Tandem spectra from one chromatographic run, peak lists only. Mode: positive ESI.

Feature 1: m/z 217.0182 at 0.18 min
98.9709 999
158.0039 672
157.0103 237
173.0709 95
59.0602 65
155.0656 61
118.0790 51
83.0459 51
174.9330 44
74.9309 41
115.9551 40
129.0621 40
54.9853 40
97.9858 39
175.9993 38
199.0891 35
127.0724 35
156.9724 34
176.0156 33
114.9090 31
130.9031 28
71.9523 26

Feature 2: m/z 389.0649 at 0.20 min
195.0356 999
116.9682 310
371.0536 211
389.0633 63
134.9782 49
152.9879 27

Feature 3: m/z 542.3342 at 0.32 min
536.6344 999
133.0789 512
89.0570 359
177.1028 316
536.2968 220
221.1265 217
536.9649 206
530.6324 204
103.0345 196
87.0393 154
530.9578 146
243.1394 119
73.0259 98
294.1631 87
521.2889 87
175.0916 75
265.1499 72
199.1144 72
353.1913 72
302.6681 66
73.0638 65
134.0848 59

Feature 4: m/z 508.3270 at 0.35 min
133.0795 999
177.1033 667
89.0568 633
496.9518 580
221.1274 387
199.1159 187
265.1519 163
243.1401 146
155.0910 144
502.9595 133
124.0749 125
73.0266 118
353.2000 108
309.1760 107
87.0410 105
397.2235 99
102.0627 89
146.0864 71
175.0873 67
441.2466 59
80.0516 57
131.0641 54

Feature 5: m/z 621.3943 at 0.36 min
621.3914 999
612.8792 560
133.0861 294
177.1118 212
89.0610 169
221.1381 106
604.3637 104
265.1641 51
353.2155 41
199.1250 38
309.1913 35
397.2406 35
619.3992 31
155.0986 31
613.3821 28
243.1518 28
87.0456 27
175.0959 25
131.0705 22
124.0811 21
590.8655 18
441.2706 18

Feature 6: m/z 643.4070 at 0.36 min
643.4039 999
634.8915 602
133.0862 323
177.1120 220
89.0611 170
221.1382 117
626.3777 81
265.1640 60
353.2161 46
199.1252 45
309.1908 45
635.3896 42
641.3431 41
397.2427 40
243.1518 33
87.0453 33
155.0986 30
175.0964 28
131.0700 24
441.2698 21
124.0810 19
612.8771 19

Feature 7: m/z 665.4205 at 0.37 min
665.4160 999
656.9039 522
133.0860 278
177.1121 189
89.0612 142
221.1383 103
648.3865 89
265.1645 48
353.2153 46
199.1244 41
309.1890 40
657.4039 37
663.2877 35
397.2410 28
243.1512 28
87.0448 28
155.0983 27
175.0960 26
131.0703 24
634.8900 20
441.2689 16
124.0808 15

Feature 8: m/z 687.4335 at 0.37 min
687.4292 999
678.9175 445
133.0860 220
177.1118 149
89.0607 112
221.1382 83
679.4181 44
670.4045 40
265.1644 39
353.2162 39
685.2286 36
309.1897 34
199.1243 33
397.2427 30
155.0993 22
175.0959 21
87.0446 21
243.1515 20
131.0701 18
219.1216 15
656.9067 15
441.2672 15

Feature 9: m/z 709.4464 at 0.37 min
709.4420 999
700.9307 285
133.0860 128
177.1119 97
89.0606 63
221.1381 50
692.4109 31
707.1670 27
309.1905 21
265.1639 21
353.2151 19
397.2423 16
199.1254 15
701.4352 14
87.0448 14
243.1512 13
155.0993 13
175.0956 12
678.9185 10
131.0703 10
441.2704 10
295.6913 8

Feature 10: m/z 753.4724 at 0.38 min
753.4647 999
744.9559 166
133.0858 81
177.1116 53
89.0598 44
221.1379 29
736.4354 28
750.9794 23
751.0518 17
265.1659 16
309.1898 14
353.2150 12

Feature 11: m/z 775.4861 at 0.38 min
766.9725 999
133.0858 365
772.9127 310
177.1119 251
89.0603 211

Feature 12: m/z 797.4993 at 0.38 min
794.8616 999
788.9836 686

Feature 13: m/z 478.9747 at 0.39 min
473.2784 999
133.0801 627
177.1034 511
89.0566 417
221.1292 241
473.2221 191
472.8878 189
265.1505 168
112.8895 161
309.1750 161
199.1167 105
114.8853 97
243.1421 95
155.0903 92
397.2176 92
87.0408 91
146.0881 85
73.0272 78

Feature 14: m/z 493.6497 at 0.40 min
493.6523 999
487.9731 725
133.0857 531
89.0606 376
177.1121 324
482.2975 250
487.5863 181
487.9198 168
221.1392 158
444.7043 102
488.3149 94
114.8932 78
199.1232 75
294.8734 67
73.0297 65
112.8962 65
265.1646 65
136.9397 54
175.0957 54
87.0455 52

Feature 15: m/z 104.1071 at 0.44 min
104.1089 999
60.0836 513
58.0678 420
59.0761 37
56.0516 11

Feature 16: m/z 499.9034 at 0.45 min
499.9042 999
136.9387 121
234.9188 78
138.9355 73
491.3047 70
318.9215 68
401.9174 67
203.9363 54
334.8960 46
236.9083 45
319.8791 45
319.9132 45
218.9419 40
133.0869 39
318.0580 30
491.2654 27
401.8891 25
220.9420 25
333.8998 23
319.9372 23
176.8698 22
310.8393 22

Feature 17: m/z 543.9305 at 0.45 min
543.9285 999
535.2943 79
347.9057 62
445.8747 59
151.9512 46
133.0864 46
249.9269 29
234.9177 26
221.1340 24
136.9407 21
89.0632 19
177.1101 18
445.8379 17
347.9294 17
249.9077 16
112.8951 15
353.2105 12
195.9812 11
332.8871 11
262.1328 10
445.9124 9
384.7838 8

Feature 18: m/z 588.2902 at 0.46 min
588.2910 999
579.8282 27
586.0687 25
210.8673 22
490.8383 18
308.8503 18
136.9405 17
292.8695 16
489.8306 16
539.2719 16
234.9171 14
332.8997 14
133.0875 12
309.8496 11
316.9219 9
177.1083 9
353.2179 9
89.0614 7
586.3863 7
579.3312 7
294.8681 7
512.8615 7

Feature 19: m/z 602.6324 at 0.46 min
602.6310 999
308.8497 652
504.8051 463
234.9183 220
406.8278 217
332.8936 192
136.9411 155
210.8725 150
112.8956 109
430.8716 15
528.8482 15
406.9567 14

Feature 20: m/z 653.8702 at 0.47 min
653.8710 999
588.2930 154
588.6249 141
645.3564 116
133.0872 50
587.9501 41
89.0598 33
588.9562 24
555.8419 22
651.7858 19
482.7536 18
177.1112 18
234.9170 17
359.9056 17
261.9310 17
623.7853 16
332.8883 15
600.9456 15
583.2701 15
265.1586 14
240.1159 14
353.2318 12

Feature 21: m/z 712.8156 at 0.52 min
425.1344 999
652.7773 666
647.3177 395
176.8740 389
614.8625 340
652.8032 245
664.3224 236
426.1310 208
652.9240 187
453.1633 185
516.8481 166
456.8362 156
454.8472 156
352.8900 155
396.7883 146
664.3365 141
647.3424 140
652.8456 117
646.6580 116
614.8031 113
614.8857 91
554.8116 86

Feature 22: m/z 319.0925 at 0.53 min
319.0957 999
138.9381 285
136.9391 198
220.9452 153
94.9294 96
236.9145 93
218.9438 77
234.9174 53
220.8993 31
122.9236 24
274.9095 24
160.9001 22
198.9544 21
220.9972 17
274.9286 16
259.0024 13
157.0554 12
227.2212 9
119.0813 6
112.8956 6
221.0359 6
55.0545 6

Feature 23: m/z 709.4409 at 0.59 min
709.4460 999
453.1656 399
515.3146 130
700.9285 123
649.1182 103
237.0831 82
454.1731 77
551.1382 69
455.1707 61
133.0856 58
610.2501 55
692.4284 51
177.1156 47
195.0321 45
295.1360 44
473.2624 42
89.0659 37
514.3147 32
221.1375 29
437.1992 22
416.2130 22
547.3276 21

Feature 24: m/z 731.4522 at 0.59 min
731.4539 999
453.1656 863
722.9444 158
455.1651 88
316.2434 76
317.2499 66
454.1598 43
133.0842 42
177.1108 34
221.1409 30
89.0603 29
437.1906 28
729.0622 24
651.4284 23
199.1238 19
729.0309 18
245.1364 18

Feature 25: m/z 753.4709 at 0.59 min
753.4685 999
453.1663 238
744.9598 195
736.4378 41
433.2489 39
133.0845 39
438.1840 34
339.1154 29
177.1103 26
353.2060 24
455.1671 19
89.0610 17
339.1607 17
437.1860 15
751.0565 15
221.1385 15
415.1952 15
397.2398 14
339.2179 13
317.7146 13
245.1320 11
749.4425 10

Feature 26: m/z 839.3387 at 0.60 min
453.1670 999
425.1357 269
839.3371 121

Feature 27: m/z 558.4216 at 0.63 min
558.4162 999
541.3896 392
175.1340 116
117.0915 69
233.1744 69
291.2176 53
59.0520 45
407.3007 23
144.1028 17
556.6375 14
115.0780 14
505.3401 13
349.2534 11
57.0349 10
309.2213 8

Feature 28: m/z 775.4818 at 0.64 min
775.4788 999
361.3208 237
453.1664 209
766.9692 102
133.0859 42
397.2477 35
454.1666 34
455.1724 32
177.1124 30
360.2801 28
715.1317 26
89.0640 26
766.9927 22
432.2476 16
416.2054 16
265.1645 16
433.2502 12
415.2112 12
415.2486 12
453.1422 11
168.1029 10
177.1314 8

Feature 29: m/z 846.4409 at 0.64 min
415.2089 999
432.2353 414
846.4354 158
119.0861 118
281.1382 74
135.0807 37

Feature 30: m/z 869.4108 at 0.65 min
455.1666 999
454.1689 622
453.1649 422

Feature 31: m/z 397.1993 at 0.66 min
119.0857 999
397.1975 968
149.0267 166
380.2176 148
262.1544 91
256.9614 83
150.0286 82
216.9503 69
263.1287 66
133.0648 64
145.1061 63
323.1888 52
101.0580 47
91.0549 44
69.0368 44
337.1138 43
143.0884 28
130.8942 27
199.1120 25
185.0916 24
59.0662 22
147.1063 21

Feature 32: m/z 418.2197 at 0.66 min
418.2253 999
119.0863 607
120.0898 530
121.0938 197
383.2169 159
135.0786 81
383.2754 79
136.0899 67
122.0986 64
118.0747 38
283.1437 29
130.0559 26
327.1525 21
138.0927 20
127.0389 20
119.0495 19
211.1452 17
201.1100 16
88.0755 16
137.0804 14
137.0919 14

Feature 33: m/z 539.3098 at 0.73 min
125.1072 999
539.3102 752
455.1693 138
477.1498 129
479.1695 117
454.1734 87
345.2827 73
457.1679 54
479.0695 43
282.0592 42
125.0825 42
416.2199 37
477.1297 37
453.1694 36
438.1923 35
133.0901 32
123.0902 31
100.1113 31
329.0063 31
108.0813 26
454.1592 24
195.0322 23

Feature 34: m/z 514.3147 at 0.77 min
514.3144 999
100.1136 522
415.2115 423
119.0863 250
135.0807 59
83.0874 52
281.1384 45
512.6757 22
55.0567 18
295.1179 11

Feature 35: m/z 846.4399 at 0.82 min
415.2103 999
432.2370 245
119.0860 101
846.4378 95
281.1381 57
135.0807 29

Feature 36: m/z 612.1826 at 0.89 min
595.1595 999
612.1856 333
539.0964 195
565.1462 122
552.1321 64
509.0908 43
407.0086 39
117.0109 31

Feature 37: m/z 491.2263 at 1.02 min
491.2261 999
59.0622 271
371.2094 138
371.1577 92
435.2412 90
195.0341 62
59.0729 53
474.3164 42
416.2124 39
368.8602 37
310.8910 36
334.1016 35
370.9091 32
455.2266 31
337.2756 26
119.0879 21
379.1506 19
144.0967 17
308.8896 17
431.1801 10
431.2006 10
377.3212 9

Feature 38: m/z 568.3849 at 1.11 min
184.0731 999
568.3873 755
559.8722 259
133.0862 77
89.0607 52
496.8006 48
177.1106 45
335.2588 43
492.2986 40
510.3171 36
86.0991 33
291.2285 32
121.0657 29
550.3280 29
550.3429 25
330.7386 25
481.2161 24
165.0895 23
247.1990 23

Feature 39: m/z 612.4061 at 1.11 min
612.4144 999
595.1611 556
603.9026 229
539.0944 188
279.1152 82
610.4584 56
223.0508 51
565.1583 51
133.0874 49
291.2296 49
335.1726 49
271.2018 37
273.2178 33
89.0593 32
603.8748 28
221.1481 26
595.2405 25
177.1115 24
540.8362 24
131.0687 22
483.0219 19
357.0817 19

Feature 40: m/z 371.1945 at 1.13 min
59.0626 999
268.2631 373
353.2729 97
293.0072 79
195.0332 76
354.1858 43
353.0314 43
310.8464 41
85.0294 40
293.1751 39
279.2443 39
151.1133 28
116.9672 28
86.0319 27
152.9879 21

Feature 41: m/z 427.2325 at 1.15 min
427.2319 999
59.0642 671
410.2778 222
318.2485 130
322.9221 99
410.3193 74
367.2526 70
367.2958 70
100.1115 46
385.1857 36

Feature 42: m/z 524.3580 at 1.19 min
339.2894 999
524.3597 217
506.2853 129
515.8477 97
419.2603 69
352.2848 51
265.2517 35
155.0101 28
452.7795 23
133.0869 21

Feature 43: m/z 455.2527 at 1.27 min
455.2535 999
59.0625 875
395.3001 33
438.3354 31
263.1205 18

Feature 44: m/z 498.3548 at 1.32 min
399.2538 999
498.3558 727
327.1989 707
372.9796 408
344.9490 304
390.9772 297
199.0695 294
299.1640 271
100.1127 228
133.0853 202
385.0184 201
89.0615 166
101.1003 151
494.3144 121
481.3739 120
313.2707 97
481.3983 90
177.1091 54
372.9607 53
57.0725 31
83.0888 25

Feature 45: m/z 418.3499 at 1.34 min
418.3508 999
401.2547 183
401.3395 173
355.2827 172
59.0642 62
100.1135 61
383.3124 60
195.0359 57
327.2612 55
157.0999 51
401.2253 41
383.2869 40
383.3339 40
383.2662 20

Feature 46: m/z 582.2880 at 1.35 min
582.2911 999
523.2292 201
576.3632 165
523.2077 112
162.9525 63
343.1969 36
104.1125 33
265.1648 32
89.0611 30
526.2490 23
133.0836 17

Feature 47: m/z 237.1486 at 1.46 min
116.9684 999
195.0367 867
134.9778 123
88.9394 54
114.9519 51
98.9747 50
152.9931 46

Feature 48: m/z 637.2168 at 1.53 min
637.2152 999
59.0629 134
620.4240 59
635.1876 34
517.3527 13
349.1657 7
574.2345 7
535.3732 7
493.2864 6
245.1920 6
133.0833 6
226.9715 6
293.2488 5

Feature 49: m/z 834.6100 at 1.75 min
834.6120 999
332.3301 153
635.3826 116
133.0863 22
177.1118 17
817.5877 8
89.0607 7
221.1384 5
591.3559 5

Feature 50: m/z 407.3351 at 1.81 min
347.1879 999
407.3316 639
239.1510 578
332.3302 297
349.2087 107
91.0572 101
240.0899 89
223.0562 72
89.0589 71
149.0229 70
177.1111 60
133.0843 49
155.0077 45
195.1220 38
240.2644 28
208.0391 26
83.0872 25

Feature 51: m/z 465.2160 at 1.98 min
235.1492 999
331.1451 657
465.2174 399
220.1245 330
237.1637 329
167.0629 213
313.1369 158
119.0863 157
223.1481 143
197.0724 120
281.1060 104
236.1585 103
225.0684 101
281.1129 87
195.0363 85
343.2069 55
131.0875 54
145.1043 54
405.1877 50
271.1115 49
207.1223 43
299.1122 39

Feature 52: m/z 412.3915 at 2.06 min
412.3864 999
59.0632 780
100.1129 167
232.9818 114
293.0048 99
352.0408 85
217.0222 61
83.0859 36
395.3914 33
279.0929 28
232.9901 25
148.8947 25
317.2076 22
88.0796 19
146.8748 19
218.0199 18

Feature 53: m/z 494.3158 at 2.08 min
195.0359 999
494.3136 146
116.9673 145
282.2777 62
300.2924 39
152.9896 30
134.9771 28

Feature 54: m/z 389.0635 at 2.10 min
195.0360 999
116.9682 286
371.0543 194
389.0618 57
134.9790 39

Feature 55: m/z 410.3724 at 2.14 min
410.3725 999
59.0633 547
149.0234 165
393.2240 59
392.3579 19
393.2502 18
352.3297 17
261.1447 16
115.0753 14
279.1517 13
167.0380 12

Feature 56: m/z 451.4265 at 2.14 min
352.3181 999
451.4240 625
100.1135 329
335.2938 272
83.0886 46
59.0621 37
275.2635 26
55.0599 23

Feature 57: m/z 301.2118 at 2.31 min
301.2119 999
283.2801 133
180.9751 83
253.2756 30
265.2696 26
188.9953 26
132.9336 19
284.1833 18
217.0070 16
266.2614 13
130.0755 9
284.2570 9
284.2761 9
284.2904 9

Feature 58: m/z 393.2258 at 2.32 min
149.0222 999
115.0755 282
113.0615 155
311.1732 103
69.0714 97
116.9641 32
100.1134 29

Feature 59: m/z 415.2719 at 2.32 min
295.1949 999
355.2193 223
313.2048 107
373.2334 30

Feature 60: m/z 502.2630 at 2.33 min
502.2682 999
441.2072 401
441.9817 69
459.2080 68
459.2341 66
405.3642 54
161.9625 29
161.8494 20
100.1163 19
385.1704 15
339.2989 14
112.9940 8

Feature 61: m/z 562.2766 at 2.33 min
441.2070 999
502.2600 927
562.2834 268
459.2299 103
459.2090 75
161.9618 61
503.2599 38
527.3303 28

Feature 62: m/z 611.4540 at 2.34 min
295.1942 999
551.4347 825
313.2064 153
491.2298 146
355.2198 104
483.2874 51
490.2324 44
355.0633 42
569.4276 38
416.0309 29
281.1863 24
234.9761 22

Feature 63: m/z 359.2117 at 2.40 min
342.0971 999
59.0626 769
298.9552 430
60.0692 215
359.2094 161
299.0623 147
136.9330 139
341.3089 115
91.0622 113
229.0408 103
196.9563 95
346.4031 95
178.9743 91
299.1897 88
119.0868 74
152.0613 70
298.9890 59
238.9954 52
95.0847 50
300.2856 49
257.9630 27
256.9644 27

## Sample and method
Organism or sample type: Mus musculus
Material: sciatic nerve
Treatment: control diet
Time: 36 weeks of age
Genotype: ob/+ heterozygote
Strain: BTBR
Method: QTOF positive mode
Study: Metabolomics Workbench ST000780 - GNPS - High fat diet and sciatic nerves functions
